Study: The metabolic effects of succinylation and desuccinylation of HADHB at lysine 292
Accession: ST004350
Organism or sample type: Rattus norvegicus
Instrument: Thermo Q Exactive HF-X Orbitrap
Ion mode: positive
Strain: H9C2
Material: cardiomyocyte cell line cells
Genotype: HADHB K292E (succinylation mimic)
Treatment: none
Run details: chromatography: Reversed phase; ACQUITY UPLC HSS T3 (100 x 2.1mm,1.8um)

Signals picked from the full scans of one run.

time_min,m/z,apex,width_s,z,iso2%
0.13,80.0500,1.1e7,3,-,-
0.22,80.0500,1.1e7,8,-,-
0.41,80.0500,1.1e7,3,-,-
0.46,83.0610,8.2e7,17,-,-
0.53,80.0500,1.0e7,11,-,-
0.55,94.0457,2.3e7,2,-,-
0.57,82.5377,4.6e7,2,-,-
0.60,94.0457,1.1e8,6,-,-
0.60,165.0513,8.0e7,6,1,15
0.60,82.5377,5.1e7,4,-,-
0.60,123.0407,3.4e7,6,-,-
0.60,142.0353,1.9e7,5,-,-
0.60,184.0461,1.7e7,5,1,13
0.60,95.0444,1.6e7,5,-,-
0.60,94.5465,1.5e7,6,-,-
0.60,89.1080,1.3e7,7,-,-
0.60,100.0250,1.0e7,6,1,14
0.62,247.0037,1.1e7,4,-,-
0.63,129.1388,1.8e7,7,-,-
0.63,112.1127,1.3e7,6,-,-
0.63,147.1130,1.2e7,6,-,-
0.66,268.9978,1.4e9,4,1,1
0.66,433.0034,5.0e8,4,1,2
0.66,515.0083,4.8e8,4,1,3
0.66,597.0143,3.0e8,3,1,4
0.66,679.0122,2.4e8,3,1,4
0.66,761.0188,1.8e8,3,1,-
0.66,843.0178,1.3e8,3,-,-
0.66,284.9712,6.7e7,4,-,-
0.66,638.0124,4.9e7,3,-,-
0.66,301.1418,3.6e7,8,1,-
0.66,448.9804,3.5e7,4,1,9
0.66,96.0425,2.2e7,12,-,-
0.66,556.0106,2.1e7,4,-,-
0.66,612.9870,1.9e7,3,-,-
0.66,694.9869,1.9e7,3,-,-
0.66,926.0288,1.4e7,3,-,-
0.66,217.0478,1.2e7,13,1,-
0.66,239.1615,1.1e7,12,-,-
0.66,776.9897,9.8e6,3,-,-
0.66,884.5218,9.6e6,2,-,-
0.66,810.0060,9.1e6,2,-,-
0.67,104.9929,8.9e8,5,1,-
0.67,186.9960,8.8e8,5,1,1
0.67,351.0010,5.2e8,4,1,2
0.67,530.9848,3.7e7,4,1,-
0.67,366.9758,3.6e7,4,-,-
0.67,202.9699,3.5e7,4,-,-
0.67,146.0187,2.9e7,5,-,-
0.67,120.9662,1.4e7,4,-,-
0.67,254.9828,9.4e6,4,-,-
0.68,146.1656,5.4e7,7,1,-
0.69,164.9299,3.6e8,4,-,-
0.69,142.9482,3.3e8,3,-,-
0.69,284.8889,6.9e7,2,-,-
0.69,262.9061,6.6e7,2,-,-
0.69,224.9517,1.8e7,2,-,-
0.69,183.9750,1.3e7,3,-,-
0.69,408.9599,9.2e6,4,-,-
0.71,244.9538,1.1e8,4,-,-
0.71,246.9515,3.5e7,3,-,-
0.71,304.8904,3.4e7,2,-,-
0.71,342.8472,3.2e7,2,-,-
0.71,244.8715,2.2e7,2,-,-
0.71,180.9039,2.1e7,15,-,-
0.71,326.9575,2.0e7,2,-,-
0.71,320.8654,1.8e7,2,-,-
0.71,302.8288,1.8e7,3,-,-
0.71,282.9091,1.7e7,3,-,-
0.71,384.9165,1.2e7,2,-,-
0.71,306.8890,1.1e7,2,-,-
0.71,422.7887,1.0e7,4,-,-
0.71,344.8456,9.8e6,2,-,-
0.72,222.8890,6.1e7,13,-,-
0.72,162.9511,4.8e7,4,-,-
0.72,340.8020,2.7e7,13,-,-
0.72,302.9125,2.7e7,4,-,-
0.72,338.8050,2.6e7,13,-,-
0.72,260.8631,2.1e7,13,-,-
0.72,398.7589,2.1e7,13,-,-
0.72,224.8854,1.9e7,5,-,-
0.72,304.9104,1.5e7,4,-,-
0.72,200.9064,1.3e7,15,-,-
0.72,418.8283,1.2e7,5,-,-
0.72,362.8697,1.1e7,3,-,-
0.72,400.7580,9.3e6,13,-,-
0.73,80.9485,3.9e8,13,-,-
0.73,82.9454,1.5e8,13,-,-
0.73,220.9089,9.7e7,4,1,66
0.73,140.9035,6.8e7,7,-,-
0.73,278.8687,5.5e7,4,-,-
0.73,280.8642,5.2e7,4,-,-
0.73,338.8251,3.5e7,4,-,-
0.73,336.8252,2.8e7,4,-,-
0.73,394.7858,2.1e7,5,-,-
0.73,340.8224,1.7e7,5,-,-
0.73,282.8632,1.7e7,5,-,-
0.73,572.6421,1.6e7,5,-,-
0.73,514.6796,1.6e7,7,-,-
0.73,398.7825,1.4e7,3,-,-
0.73,318.7744,1.4e7,5,-,-
0.73,516.6750,1.3e7,13,-,-
0.73,632.5948,1.2e7,5,-,-
0.73,420.8312,1.2e7,5,-,-
0.73,574.6353,1.2e7,6,-,-
0.73,260.8157,1.2e7,5,-,-
0.73,238.8811,1.1e7,10,-,-
0.73,224.9030,9.8e6,5,-,-
0.73,294.8416,9.3e6,5,-,-
0.73,688.5596,9.3e6,4,-,-
0.74,256.8198,1.1e8,6,-,-
0.74,138.9068,9.8e7,7,-,-
0.74,254.8234,9.0e7,6,-,-
0.74,196.8655,8.6e7,6,-,-
0.74,198.8626,8.2e7,6,-,-
0.74,96.9224,7.2e7,10,-,-
0.74,314.7801,6.7e7,5,-,-
0.74,258.8174,5.4e7,6,-,-
0.74,316.7772,4.3e7,6,-,-
0.74,312.7813,4.0e7,5,-,-
0.74,272.7957,2.9e7,4,-,-
0.74,200.8586,2.7e7,6,-,-
0.74,98.9194,2.5e7,13,-,-
0.74,396.7852,2.5e7,5,-,-
0.74,370.7403,2.5e7,5,-,-
0.74,270.7971,2.2e7,4,-,-
0.74,330.7537,1.7e7,4,-,-
0.74,214.8360,1.7e7,6,-,-
0.74,212.8397,1.6e7,5,-,-
0.74,428.6977,1.5e7,5,-,-
0.74,274.7922,1.4e7,4,-,-
0.74,458.7155,1.4e7,13,-,-
0.74,236.8838,1.4e7,11,-,-
0.74,390.7088,1.3e7,4,-,-
0.74,112.8959,1.3e7,4,-,-
0.74,630.6025,1.2e7,4,-,-
0.74,446.6719,1.2e7,4,-,-
0.74,142.9005,1.1e7,6,-,-
0.74,448.6698,1.1e7,4,-,-
0.74,546.6165,9.7e6,5,-,-
0.74,328.7570,9.7e6,4,-,-
0.74,506.6251,9.4e6,4,-,-
0.74,296.8383,9.3e6,5,-,-
0.76,261.0874,1.3e8,3,1,3
0.76,283.0700,3.6e7,4,1,-
0.76,332.7516,1.1e7,4,-,-
0.76,608.5639,9.6e6,5,-,-
0.76,277.0621,9.4e6,3,-,-
0.76,191.0408,9.2e6,15,-,-
0.77,104.1075,1.2e8,4,1,-
0.77,137.0712,6.7e7,4,-,-
0.77,372.7370,4.9e7,6,-,-
0.77,374.7343,3.8e7,5,-,-
0.77,430.6963,3.5e7,5,-,-
0.77,432.6942,3.5e7,5,-,-
0.77,258.8645,3.3e7,13,-,-
0.77,203.0523,3.2e7,4,-,-
0.77,490.6517,2.5e7,5,-,-
0.77,488.6564,2.1e7,5,-,-
0.77,456.7162,2.1e7,13,-,-
0.77,434.6915,1.8e7,4,-,-
0.77,376.7324,1.7e7,5,-,-
0.77,318.8206,1.7e7,7,-,-
0.77,548.6122,1.7e7,5,-,-
0.77,192.0240,1.6e7,7,-,-
0.77,492.6470,1.5e7,5,-,-
0.77,388.7101,1.5e7,4,-,-
0.77,316.8223,1.5e7,7,-,-
0.77,164.0294,1.4e7,9,-,-
0.77,546.6107,1.4e7,4,-,-
0.77,376.7786,1.3e7,7,-,-
0.77,606.5705,1.2e7,4,-,-
0.77,434.7402,1.2e7,6,-,-
0.77,396.7625,1.2e7,14,-,-
0.77,550.6114,1.2e7,5,-,-
0.77,374.7790,9.3e6,6,-,-
0.78,132.0772,1.1e9,3,1,1
0.78,116.0710,2.0e8,2,1,-
0.78,90.0555,4.5e7,3,-,-
0.78,406.1321,2.8e7,3,-,-
0.78,114.0665,2.0e7,2,-,-
0.78,104.0710,1.7e7,3,-,-
0.78,365.1042,1.3e7,3,-,-
0.78,162.0760,1.0e7,3,-,-
0.78,158.9220,9.8e6,24,-,-
0.79,118.0866,8.2e7,3,-,-
0.79,154.0587,4.7e7,5,-,-
0.79,136.0482,1.5e7,5,-,-
0.79,171.1497,1.3e7,2,-,-
0.79,352.0554,1.1e7,3,-,-
0.79,241.0237,1.0e7,3,-,-
0.79,374.0384,9.5e6,3,-,-
0.81,139.1462,3.2e7,4,-,-
0.81,197.0406,1.2e7,4,-,-
0.81,174.0142,9.5e6,4,-,-
0.81,162.0504,9.0e6,4,-,-
0.82,278.8687,2.4e7,7,-,-
0.82,121.9745,2.0e7,13,-,-
0.82,93.1408,9.6e6,5,-,-
0.83,104.9928,3.7e8,6,1,-
